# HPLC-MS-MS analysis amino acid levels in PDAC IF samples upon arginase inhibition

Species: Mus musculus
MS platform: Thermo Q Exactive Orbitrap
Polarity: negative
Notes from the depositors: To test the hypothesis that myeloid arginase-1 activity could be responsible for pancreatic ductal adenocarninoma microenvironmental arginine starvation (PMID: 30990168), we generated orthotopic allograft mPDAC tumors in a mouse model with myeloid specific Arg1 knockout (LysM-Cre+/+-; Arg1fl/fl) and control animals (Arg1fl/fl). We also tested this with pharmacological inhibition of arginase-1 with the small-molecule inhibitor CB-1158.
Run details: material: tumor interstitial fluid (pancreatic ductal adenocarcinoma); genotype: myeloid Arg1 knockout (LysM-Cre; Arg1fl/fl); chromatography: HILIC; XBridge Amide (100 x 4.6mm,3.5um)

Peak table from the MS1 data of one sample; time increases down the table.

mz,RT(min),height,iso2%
185.0457,5.34,1.7e4,-
217.0118,5.34,1.6e4,-
237.1496,5.34,1.6e4,-
351.2181,5.36,4.2e5,-
387.1949,5.36,8.4e4,-
95.0251,5.36,6.7e4,-
101.0325,5.36,5.3e4,-
484.3650,5.36,5.3e4,-
250.1447,5.36,4.9e4,-
209.1183,5.36,2.0e4,-
461.3275,5.36,1.6e4,-
74.0330,5.36,1.6e4,-
185.1184,5.39,8.7e4,-
226.1449,5.39,7.1e4,-
87.0203,5.39,3.6e4,-
482.3491,5.39,3.6e4,-
311.2956,5.39,3.1e4,-
339.2544,5.39,3.0e4,-
178.0510,5.39,2.4e4,-
355.2245,5.39,1.8e4,-
158.9392,5.41,2.8e5,-
164.0354,5.41,1.9e5,-
458.3489,5.41,1.3e5,-
114.0197,5.41,1.2e5,-
209.0819,5.41,1.2e5,-
169.8776,5.41,1.1e5,-
165.0558,5.41,8.3e4,-
205.0353,5.41,5.8e4,-
173.1183,5.41,4.4e4,-
193.1080,5.41,3.5e4,-
186.0562,5.41,3.2e4,-
336.9712,5.41,2.5e4,-
120.0454,5.41,1.8e4,-
239.1293,5.41,1.6e4,-
93.0094,5.41,1.5e4,-
203.0230,5.41,1.4e4,-
167.8777,5.44,1.4e5,-
210.9316,5.44,9.9e4,-
498.2895,5.44,4.6e4,-
349.2389,5.44,4.1e4,-
286.9120,5.44,4.1e4,-
197.0221,5.44,3.8e4,-
202.0907,5.44,2.6e4,-
89.0026,5.44,2.3e4,-
140.9731,5.44,2.2e4,-
224.1291,5.44,2.0e4,-
135.0200,5.44,2.0e4,-
194.9557,5.44,2.0e4,-
220.9959,5.44,1.8e4,-
152.9962,5.44,1.8e4,-
239.0325,5.44,1.7e4,-
239.0598,5.44,1.4e4,-
328.9010,5.44,1.4e4,-
101.0607,5.46,1.5e5,-
213.0173,5.46,4.7e4,-
156.9845,5.46,3.7e4,-
155.8742,5.46,2.5e4,-
127.0766,5.46,2.4e4,-
112.8961,5.46,1.8e4,-
251.2015,5.49,1.7e4,-
299.2593,5.49,1.3e4,-
222.1137,5.51,4.4e4,-
153.0194,5.51,3.8e4,-
154.0371,5.51,2.5e4,-
270.1711,5.51,1.8e4,-
60.0297,5.51,1.6e4,-
117.0710,5.53,3.9e5,-
171.1028,5.53,1.9e5,-
309.0287,5.53,1.7e5,-
288.1565,5.53,9.2e4,-
114.9363,5.53,8.9e4,-
208.9941,5.53,5.6e4,-
171.8744,5.53,4.8e4,-
361.1801,5.53,4.1e4,-
152.0119,5.53,3.7e4,-
164.9864,5.53,3.0e4,-
99.0199,5.53,2.1e4,-
80.9655,5.53,1.8e4,-
312.9267,5.53,1.6e4,-
239.0673,5.53,1.4e4,-
92.9280,5.56,2.8e5,-
94.9251,5.56,1.8e5,-
225.1607,5.56,1.1e5,-
141.0227,5.56,7.9e4,-
271.1663,5.56,4.4e4,-
79.9575,5.56,3.8e4,-
311.1688,5.56,3.3e4,-
268.1668,5.56,2.5e4,-
254.9956,5.56,2.3e4,-
96.9220,5.56,2.2e4,-
146.9855,5.56,2.0e4,-
65.0160,5.56,1.9e4,-
254.9938,5.56,1.9e4,-
352.9453,5.56,1.9e4,-
230.9233,5.56,1.9e4,-
430.3181,5.56,1.8e4,-
141.0262,5.56,1.7e4,-
127.9966,5.56,1.4e4,-
208.9348,5.58,2.3e5,-
121.0408,5.58,2.0e5,-
359.1901,5.58,1.9e5,-
169.8776,5.58,1.3e5,-
175.0248,5.58,1.2e5,-
141.0118,5.58,7.3e4,-
156.9977,5.58,6.0e4,-
257.1760,5.58,5.5e4,-
331.1918,5.58,4.5e4,-
181.0620,5.58,4.1e4,-
199.1341,5.58,3.3e4,-
209.9344,5.58,2.7e4,-
393.9749,5.58,2.5e4,-
445.2961,5.58,2.0e4,-
65.0162,5.58,2.0e4,-
157.0055,5.58,1.8e4,-
181.9954,5.58,1.8e4,-
213.1860,5.58,1.7e4,-
337.2382,5.58,1.7e4,-
115.0765,5.61,3.8e5,-
267.0275,5.61,1.1e5,-
341.2085,5.61,1.1e5,-
208.9777,5.61,5.3e4,-
269.0244,5.61,3.5e4,-
464.3154,5.61,3.4e4,-
474.2645,5.61,3.3e4,-
232.9249,5.61,2.8e4,-
232.9792,5.61,2.0e4,-
162.0772,5.61,2.0e4,-
223.1703,5.61,1.9e4,-
320.9972,5.61,1.8e4,-
179.0716,5.61,1.8e4,-
210.9746,5.61,1.6e4,-
240.1008,5.61,1.6e4,-
154.9476,5.61,1.3e4,-
85.0047,5.63,1.7e5,-
113.0609,5.63,2.1e4,-
183.0664,5.68,7.2e4,-
313.2384,5.68,5.5e4,-
260.0599,5.68,2.9e4,-
323.0775,5.68,2.7e4,-
150.0019,5.68,1.4e4,-
402.2444,5.68,1.4e4,-
333.1977,5.70,2.7e4,-
72.0092,5.70,1.7e4,-
217.0482,5.73,2.0e4,-
321.1012,5.73,1.9e4,-
329.1906,5.75,1.3e5,-
401.2409,5.75,7.6e4,-
278.1528,5.75,6.0e4,-
391.9778,5.75,6.0e4,-
454.2922,5.75,6.0e4,-
210.9904,5.75,5.8e4,-
197.0432,5.75,4.8e4,-
160.0404,5.75,3.9e4,-
96.9696,5.75,2.3e4,-
307.0681,5.75,2.2e4,-
172.9988,5.75,2.1e4,-
253.0750,5.75,2.0e4,-
117.9969,5.75,1.9e4,-
136.9914,5.78,1.6e5,-
391.2857,5.78,1.1e5,-
398.2665,5.78,1.1e5,-
462.2992,5.78,8.0e4,-
309.0616,5.78,7.1e4,-
156.9977,5.78,6.3e4,-
332.0592,5.78,5.9e4,-
175.0976,5.78,3.9e4,-
341.2450,5.78,3.5e4,-
418.0172,5.78,3.1e4,-
115.0445,5.78,2.8e4,-
168.9911,5.78,2.6e4,-
201.1498,5.78,2.6e4,-
119.0393,5.78,2.3e4,-
416.1927,5.78,2.3e4,-
334.0564,5.78,2.2e4,-
120.0568,5.78,2.0e4,-
176.8435,5.78,1.9e4,-
192.9907,5.78,1.9e4,-
335.0905,5.78,1.7e4,-
89.0344,5.78,1.6e4,-
157.0618,5.78,1.6e4,-
163.0401,5.78,1.3e4,-
465.2862,5.80,1.3e5,-
417.0260,5.80,7.2e4,-
451.3070,5.80,6.3e4,-
286.0486,5.80,3.4e4,-
362.0886,5.80,3.4e4,-
356.1040,5.80,3.3e4,-
146.9856,5.80,2.4e4,-
154.9475,5.80,2.0e4,-
270.0746,5.80,1.7e4,-
193.0870,5.80,1.7e4,-
295.2281,5.80,1.6e4,-
126.0328,5.80,1.5e4,-
210.9746,5.80,1.4e4,-
109.0407,5.83,5.5e4,-
398.0318,5.83,3.9e4,-
460.2835,5.83,2.7e4,-
169.0871,5.83,2.6e4,-
255.1601,5.83,2.1e4,-
131.0237,5.83,1.8e4,-
180.0879,5.83,1.6e4,-
115.0037,5.85,2.3e5,-
165.0194,5.85,1.3e5,-
329.2336,5.85,5.8e4,-
147.0451,5.85,4.7e4,-
241.0121,5.85,3.2e4,-
121.0410,5.85,2.7e4,-
405.2649,5.85,2.6e4,-
113.0551,5.85,2.3e4,-
140.9980,5.85,2.2e4,-
441.2416,5.85,2.1e4,-
184.9859,5.85,1.9e4,-
277.0071,5.85,1.6e4,-
267.0716,5.85,1.6e4,-
192.0827,5.85,1.6e4,-
135.0314,5.85,1.6e4,-
142.0873,5.85,1.5e4,-
264.0442,5.85,1.5e4,-
185.0457,5.85,1.3e4,-
69.0095,5.88,4.5e5,-
265.0748,5.88,4.5e5,-
311.2229,5.88,3.3e5,-
436.2838,5.88,2.3e5,-
241.0305,5.88,7.8e4,-
216.0148,5.88,7.1e4,-
333.1194,5.88,7.0e4,-
383.2443,5.88,5.3e4,-
209.1182,5.88,4.3e4,-
259.0224,5.88,3.9e4,-
135.0200,5.88,2.7e4,-
452.3105,5.88,2.3e4,-
365.0367,5.88,2.3e4,-
79.0304,5.88,2.2e4,-
252.9784,5.88,2.2e4,-
66.0115,5.88,2.1e4,-
208.9043,5.88,2.1e4,-
117.0459,5.88,2.0e4,-
231.9921,5.88,1.9e4,-
104.0352,5.88,1.9e4,-
146.0459,5.88,1.8e4,-
299.2594,5.88,1.8e4,-
169.8776,5.90,9.6e4,-
156.9977,5.90,6.4e4,-
116.0517,5.90,4.4e4,-
434.2664,5.90,1.8e4,-
254.0154,5.90,1.8e4,-
186.0774,5.90,1.7e4,-
280.1323,5.95,3.3e4,-
374.1462,5.95,3.0e4,-
89.0481,5.95,2.1e4,-
141.0637,5.95,1.8e4,-
200.1293,5.97,2.0e5,-
263.0408,5.97,1.4e5,-
197.0223,5.97,9.7e4,-
480.3104,5.97,9.2e4,-
293.0546,5.97,5.4e4,-
176.0718,5.97,5.0e4,-
215.0149,5.97,4.6e4,-
186.0561,5.97,4.6e4,-
284.0555,5.97,3.8e4,-
199.0193,5.97,3.2e4,-
248.0787,5.97,3.1e4,-
320.1747,5.97,3.1e4,-
187.0613,5.97,3.0e4,-
211.0011,5.97,2.4e4,-
271.2278,5.97,2.3e4,-
119.0315,5.97,2.1e4,-
210.1036,5.97,1.9e4,-
300.2005,5.97,1.9e4,-
201.1133,5.97,1.8e4,-
457.2812,5.97,1.7e4,-
100.0404,5.97,1.6e4,-
267.2329,5.97,1.5e4,-
156.9857,6.00,3.3e4,-
295.0526,6.00,1.9e4,-
110.0360,6.00,1.5e4,-
165.0558,6.02,1.9e5,-
211.1340,6.02,7.3e4,-
476.2784,6.02,7.0e4,-
478.2942,6.02,6.9e4,-
298.1849,6.02,5.5e4,-
221.0668,6.02,3.6e4,-
315.1748,6.02,3.5e4,-
308.1003,6.02,2.9e4,-
196.9945,6.02,2.6e4,-
149.0245,6.02,2.6e4,-
464.3149,6.02,2.5e4,-
185.0751,6.02,2.4e4,-
363.2181,6.02,2.4e4,-
345.1559,6.04,3.8e4,-
227.1654,6.04,2.1e4,-
297.0882,6.04,1.8e4,-
219.0146,6.07,2.9e5,-
198.1137,6.07,2.6e5,-
111.0088,6.07,2.6e5,-
347.0260,6.07,2.0e5,-
452.2788,6.07,1.7e5,-
369.2287,6.07,9.9e4,-
353.2338,6.07,6.8e4,-
287.0019,6.07,5.8e4,-
179.0350,6.07,5.3e4,-
136.0405,6.07,5.3e4,-
266.0789,6.07,4.9e4,-
339.0726,6.07,3.4e4,-
438.2999,6.07,2.9e4,-
208.9726,6.07,2.5e4,-
299.2229,6.07,1.7e4,-
157.0870,6.09,1.5e5,-
169.8776,6.09,1.2e5,-
208.9756,6.09,7.2e4,-
383.0026,6.09,6.2e4,-
274.0204,6.09,3.0e4,-
357.1413,6.09,2.9e4,-
257.0783,6.09,2.7e4,-
209.0675,6.09,2.6e4,-
147.0664,6.09,2.5e4,-
231.9921,6.09,2.3e4,-
210.9725,6.09,2.3e4,-
119.0394,6.09,2.2e4,-
235.9971,6.09,2.0e4,-
230.9234,6.09,1.7e4,-
174.0126,6.09,1.7e4,-
163.0247,6.09,1.7e4,-
295.0457,6.12,1.2e5,-
141.0123,6.12,8.0e4,-
211.0726,6.12,7.6e4,-
309.2073,6.12,6.3e4,-
189.0041,6.12,6.0e4,-
229.1444,6.12,5.4e4,-
112.0166,6.12,4.8e4,-
185.0821,6.12,4.5e4,-
228.1604,6.12,4.3e4,-
287.0885,6.12,3.7e4,-
183.1027,6.12,3.3e4,-
141.0245,6.12,3.2e4,-
178.0671,6.12,3.0e4,-
199.0975,6.12,2.1e4,-
152.9961,6.12,1.6e4,-
89.0372,6.12,1.6e4,-
301.1042,6.14,5.3e5,-
151.0514,6.14,9.2e4,-
186.1137,6.14,8.2e4,-
304.0786,6.14,6.9e4,-
187.0281,6.14,4.6e4,-
377.2702,6.14,3.1e4,-
140.9729,6.14,2.5e4,-
96.9220,6.14,2.2e4,-
180.0879,6.14,2.1e4,-
157.0441,6.14,1.9e4,-
342.0949,6.14,1.8e4,-
285.0364,6.17,1.6e5,-
353.1105,6.17,6.6e4,-
297.2073,6.17,6.0e4,-
173.0455,6.17,5.5e4,-
361.2025,6.17,4.5e4,-
168.9143,6.17,2.2e4,-
210.9933,6.17,1.6e4,-
111.0263,6.19,6.1e4,-
111.0344,6.19,5.6e4,-
154.0371,6.19,2.3e4,-
128.0530,6.19,2.0e4,-
77.0287,6.19,1.8e4,-
100.9608,6.19,1.7e4,-
146.9968,6.22,2.6e5,-
208.9963,6.22,1.8e5,-
110.7763,6.22,8.1e4,-
148.9937,6.22,7.1e4,-
168.9787,6.22,6.6e4,-
184.9526,6.22,5.7e4,-
78.9213,6.22,5.6e4,-
269.0093,6.22,4.1e4,-
261.0031,6.22,3.3e4,-
140.8726,6.22,3.0e4,-
110.4764,6.22,2.7e4,-
186.9499,6.22,2.3e4,-
396.9837,6.22,2.2e4,-
112.0171,6.24,3.5e5,-
193.0231,6.24,2.3e5,-
190.9462,6.24,2.1e5,-
192.9441,6.24,2.0e5,-
213.8260,6.24,1.1e5,-
138.8755,6.24,9.5e4,-
211.8271,6.24,8.9e4,-
136.8776,6.24,7.7e4,-
101.0608,6.24,6.3e4,-
154.8493,6.24,5.6e4,-
152.8514,6.24,4.9e4,-
111.2637,6.24,4.7e4,-
162.9200,6.24,2.7e4,-
160.9220,6.24,2.6e4,-
159.1027,6.26,1.7e5,-
247.9927,6.26,1.6e5,-
254.8821,6.26,1.5e5,-
285.2071,6.26,1.4e5,-
269.9618,6.26,1.1e5,-
329.1372,6.26,1.0e5,-
167.8516,6.26,8.1e4,-
295.1916,6.26,7.2e4,-
215.8247,6.26,7.0e4,-
160.8421,6.26,5.6e4,-
